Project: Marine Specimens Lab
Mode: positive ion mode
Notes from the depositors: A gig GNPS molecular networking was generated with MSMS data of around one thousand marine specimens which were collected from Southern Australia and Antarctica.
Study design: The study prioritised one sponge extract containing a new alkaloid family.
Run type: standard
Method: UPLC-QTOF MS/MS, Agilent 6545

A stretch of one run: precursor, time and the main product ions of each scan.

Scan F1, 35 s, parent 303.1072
111.0120 287; 134.1168 999; 144.0991 780; 146.1189 331; 160.1078 410; 161.1010 378; 162.1121 582; 172.0991 614; 173.1265 582; 174.1150 284; 200.0968 280; 201.1221 319; 203.1398 681; 243.1481 344

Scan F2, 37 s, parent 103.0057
50.0617 225; 51.0700 520; 55.9812 419; 56.0042 436; 57.9823 303; 61.0378 229; 61.0572 175; 62.0281 196; 63.0412 258; 64.0490 999; 74.9718 586; 86.0090 284; 88.9934 181

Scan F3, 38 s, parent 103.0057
50.0198 95; 51.0226 485; 57.0532 126; 58.0639 999; 59.0704 131; 59.9480 170; 60.0824 118; 61.0070 275; 63.9947 122; 74.9209 136; 84.9553 61; 86.9560 101; 87.9298 235; 88.9341 71

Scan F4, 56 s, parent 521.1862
265.1058 68; 279.1231 246; 280.1309 79; 324.1251 999; 325.1235 199; 326.1258 60; 367.1389 147; 385.1495 226; 386.1617 72; 387.1639 48

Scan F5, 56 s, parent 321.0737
57.0458 325; 123.0793 93; 190.0096 110; 192.0228 119; 218.0243 319; 219.0308 999; 220.0178 126; 220.0347 112; 221.0280 486; 233.0475 292; 235.0488 347; 239.0976 108; 277.0789 116; 303.0715 173

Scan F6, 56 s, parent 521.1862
265.1087 100; 279.1244 317; 280.1293 123; 295.1516 119; 306.1059 78; 323.1539 75; 324.1239 999; 325.1264 267; 326.1329 78; 367.1449 79; 385.1485 362; 386.1501 117; 387.1585 93; 521.1892 77

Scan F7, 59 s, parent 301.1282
57.0462 112; 131.0492 109; 156.0411 62; 158.0650 51; 171.0678 200; 172.0713 46; 184.0650 217; 185.0714 999; 186.0701 116; 187.0765 53; 199.0862 397; 200.0900 98; 226.0921 83; 269.1068 138
